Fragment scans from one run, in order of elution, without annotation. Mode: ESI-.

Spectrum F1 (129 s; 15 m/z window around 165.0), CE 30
{[59.0, 35];[93.0, 26];[103.0, 12];[105.0, 13];[108.0, 17];[119.0, 41];[121.1, 25];[122.1, 49];[131.0, 14];[133.0, 38];[138.1, 23];[147.0, 19];[150.1, 86];[165.1, 100]}

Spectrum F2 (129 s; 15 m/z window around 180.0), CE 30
{[91.0, 4];[119.0, 56];[147.0, 100];[148.0, 3];[150.9, 6];[151.0, 3];[154.9, 14];[164.9, 3];[168.9, 7];[169.0, 2];[175.0, 6];[178.9, 6]}

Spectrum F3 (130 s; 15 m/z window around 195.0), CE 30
{[91.0, 35];[105.0, 20];[119.0, 30];[149.0, 18];[150.9, 22];[161.0, 26];[164.9, 100];[168.9, 45];[173.0, 15];[177.0, 27];[178.9, 48];[179.0, 30];[182.9, 16];[190.9, 26]}

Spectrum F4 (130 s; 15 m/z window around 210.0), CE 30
{[119.0, 23];[144.0, 21];[153.0, 17];[164.9, 26];[172.1, 24];[177.0, 25];[179.0, 20];[181.0, 100];[182.0, 15];[183.0, 20];[192.9, 19];[196.9, 12];[204.0, 12];[207.0, 14]}

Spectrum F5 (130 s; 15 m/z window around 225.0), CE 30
{[91.0, 5];[119.0, 15];[147.0, 10];[150.9, 6];[164.9, 13];[177.0, 6];[178.9, 31];[192.9, 22];[196.9, 100];[197.9, 5];[198.9, 6];[205.0, 8];[210.9, 7];[224.9, 15]}

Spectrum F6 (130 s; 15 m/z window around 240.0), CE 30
{[103.0, 45];[119.0, 100];[133.0, 61];[147.0, 75];[164.9, 38];[177.0, 38];[179.0, 32];[192.9, 96];[196.9, 70];[205.0, 90];[206.9, 63];[210.9, 48];[211.0, 45];[220.9, 47]}

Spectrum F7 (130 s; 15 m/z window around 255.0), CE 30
{[103.0, 26];[119.0, 68];[131.0, 26];[147.0, 100];[175.0, 36];[192.9, 36];[210.9, 19];[220.9, 73];[221.0, 15];[222.9, 17];[232.9, 29];[248.9, 24];[249.0, 15];[255.2, 17]}

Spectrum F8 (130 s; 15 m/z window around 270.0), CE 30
{[80.0, 3];[91.0, 2];[119.0, 35];[131.0, 2];[133.0, 7];[136.9, 4];[147.0, 100];[161.0, 3];[164.9, 2];[164.9, 3];[175.0, 50];[192.9, 14];[220.9, 19];[248.9, 23]}

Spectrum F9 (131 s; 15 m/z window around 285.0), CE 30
{[119.0, 29];[121.0, 11];[131.0, 33];[133.0, 19];[147.0, 100];[159.0, 10];[175.0, 71];[183.0, 22];[236.9, 14];[248.9, 11];[278.9, 12];[280.9, 15];[283.3, 14];[285.1, 36]}

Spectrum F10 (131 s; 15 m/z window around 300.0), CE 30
{[119.0, 20];[147.0, 100];[148.0, 3];[161.0, 3];[164.9, 3];[175.0, 68];[214.9, 3];[220.9, 4];[221.0, 8];[236.9, 3];[249.0, 13];[250.9, 5];[278.9, 7];[299.0, 3]}

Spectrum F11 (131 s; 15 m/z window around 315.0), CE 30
{[89.4, 43];[91.8, 54];[119.0, 55];[147.0, 94];[175.0, 50];[236.9, 74];[238.9, 56];[264.9, 64];[266.9, 100];[278.9, 57];[280.9, 62];[294.9, 76];[295.0, 50];[298.9, 58]}

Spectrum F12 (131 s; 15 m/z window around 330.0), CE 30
{[112.0, 35];[147.0, 38];[187.1, 33];[278.9, 100];[280.9, 77];[294.9, 54];[295.0, 45];[298.1, 35];[298.9, 49];[306.9, 66];[308.9, 53];[316.9, 35];[322.9, 35];[326.9, 37]}

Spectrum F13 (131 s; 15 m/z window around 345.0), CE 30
{[85.2, 42];[91.8, 50];[108.1, 52];[116.7, 44];[147.0, 100];[159.4, 49];[175.0, 48];[221.0, 62];[233.7, 56];[246.8, 47];[249.0, 85];[251.4, 45];[266.9, 81];[322.9, 66]}

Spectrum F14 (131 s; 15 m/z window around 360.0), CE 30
{[138.6, 49];[147.0, 100];[149.0, 51];[175.0, 69];[205.0, 90];[206.9, 65];[278.9, 85];[294.9, 51];[306.9, 83];[322.9, 53];[330.0, 52];[334.9, 67];[354.9, 80];[356.9, 50]}

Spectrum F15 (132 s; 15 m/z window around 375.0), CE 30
{[91.8, 38];[147.0, 61];[192.9, 22];[218.9, 23];[220.9, 44];[221.0, 29];[222.9, 42];[250.9, 22];[266.9, 100];[284.8, 23];[294.9, 83];[322.9, 54];[344.5, 22];[350.9, 40]}

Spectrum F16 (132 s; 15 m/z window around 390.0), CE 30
{[74.2, 18];[77.6, 20];[85.3, 21];[119.0, 22];[126.3, 18];[126.3, 18];[147.0, 100];[158.0, 19];[175.0, 61];[232.9, 47];[294.9, 26];[310.9, 28];[322.9, 33];[350.9, 20]}

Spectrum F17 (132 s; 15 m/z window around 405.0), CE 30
{[91.8, 16];[117.8, 11];[119.0, 28];[121.0, 16];[147.0, 100];[175.0, 85];[217.7, 13];[220.9, 19];[248.9, 29];[276.9, 42];[294.9, 21];[316.9, 12];[334.6, 13];[382.9, 16]}

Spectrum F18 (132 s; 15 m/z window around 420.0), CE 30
{[51.6, 17];[56.1, 20];[63.4, 19];[66.9, 19];[84.4, 20];[126.3, 20];[126.9, 20];[147.0, 100];[150.4, 23];[164.1, 20];[175.0, 70];[214.8, 23];[221.0, 31];[272.0, 23]}

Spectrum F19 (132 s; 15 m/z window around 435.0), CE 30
{[69.3, 18];[70.7, 17];[74.4, 16];[87.3, 19];[91.8, 21];[122.9, 16];[126.0, 16];[141.9, 18];[147.0, 100];[175.0, 79];[200.8, 21];[304.9, 24];[347.1, 23];[382.9, 30]}

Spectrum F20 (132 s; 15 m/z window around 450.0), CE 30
{[55.0, 60];[73.0, 62];[89.5, 69];[103.2, 68];[147.0, 100];[289.8, 75];[309.2, 83];[350.0, 79]}

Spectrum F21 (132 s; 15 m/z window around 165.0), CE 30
{[59.0, 26];[93.0, 17];[103.0, 21];[105.0, 24];[108.0, 22];[119.0, 57];[121.1, 19];[122.1, 64];[131.0, 21];[133.0, 56];[138.1, 27];[147.0, 23];[150.1, 100];[165.1, 70]}

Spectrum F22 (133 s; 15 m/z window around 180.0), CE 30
{[91.0, 3];[119.0, 57];[147.0, 100];[148.0, 2];[150.9, 5];[151.0, 3];[154.9, 12];[164.9, 3];[168.9, 8];[173.0, 2];[175.0, 6];[178.9, 5]}

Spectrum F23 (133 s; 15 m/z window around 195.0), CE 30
{[91.0, 42];[119.0, 37];[147.0, 22];[150.9, 28];[161.0, 22];[164.9, 100];[166.9, 30];[168.9, 39];[169.0, 25];[177.0, 19];[178.9, 35];[179.0, 28];[182.9, 24];[190.9, 28]}

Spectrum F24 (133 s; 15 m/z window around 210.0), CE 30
{[91.0, 16];[119.0, 26];[144.0, 23];[153.0, 21];[164.9, 30];[172.1, 15];[177.0, 23];[179.0, 19];[181.0, 100];[182.0, 18];[183.0, 15];[192.9, 24];[204.0, 16];[207.0, 16]}

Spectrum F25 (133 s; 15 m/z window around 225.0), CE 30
{[119.0, 13];[131.0, 7];[147.0, 7];[164.9, 13];[168.9, 7];[177.0, 7];[178.9, 29];[192.9, 21];[196.9, 100];[197.9, 5];[198.9, 7];[205.0, 7];[210.9, 7];[224.9, 8]}

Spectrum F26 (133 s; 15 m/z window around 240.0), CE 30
{[103.0, 55];[119.0, 92];[131.0, 33];[133.0, 61];[147.0, 85];[177.0, 45];[179.0, 41];[192.9, 100];[196.9, 58];[205.0, 78];[206.9, 49];[210.9, 33];[220.9, 63];[224.9, 32]}

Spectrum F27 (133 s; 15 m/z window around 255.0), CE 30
{[103.0, 26];[119.0, 59];[131.0, 24];[133.0, 15];[147.0, 100];[164.9, 15];[175.0, 32];[192.9, 35];[205.0, 14];[210.9, 19];[220.9, 70];[232.9, 27];[248.9, 22];[255.2, 13]}

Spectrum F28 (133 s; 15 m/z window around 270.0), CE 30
{[80.0, 2];[119.0, 38];[133.0, 7];[136.9, 3];[147.0, 100];[161.0, 3];[164.9, 2];[164.9, 2];[175.0, 61];[192.9, 14];[206.9, 2];[218.9, 3];[220.9, 19];[248.9, 29]}

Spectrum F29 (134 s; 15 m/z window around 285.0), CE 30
{[80.0, 12];[119.0, 22];[121.0, 13];[131.0, 25];[133.0, 20];[147.0, 100];[149.0, 16];[159.0, 15];[175.0, 72];[183.0, 15];[220.9, 11];[236.9, 16];[250.9, 12];[285.1, 38]}

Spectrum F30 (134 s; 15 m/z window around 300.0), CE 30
{[119.0, 18];[147.0, 100];[148.0, 3];[150.1, 3];[175.0, 65];[214.9, 3];[220.9, 4];[222.9, 2];[248.9, 2];[249.0, 2];[250.9, 5];[266.9, 3];[266.9, 2];[278.9, 8]}

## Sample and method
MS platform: Thermo Q Exactive Orbitrap
Preparation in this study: His6-tagged bait purified on Ni-NTA magnetic beads, size-exclusion cleanup, ligands released in 80% methanol; C18 reversed-phase LC, Q Exactive Orbitrap, positive and negative full MS 50-1000 m/z at 70,000 resolution.
Method: negative ion mode, C18 reversed phase
Run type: standard
Material: small molecule standard mixes
Sample: pulldowngroup: standards; sample source: standards (STD)
Study: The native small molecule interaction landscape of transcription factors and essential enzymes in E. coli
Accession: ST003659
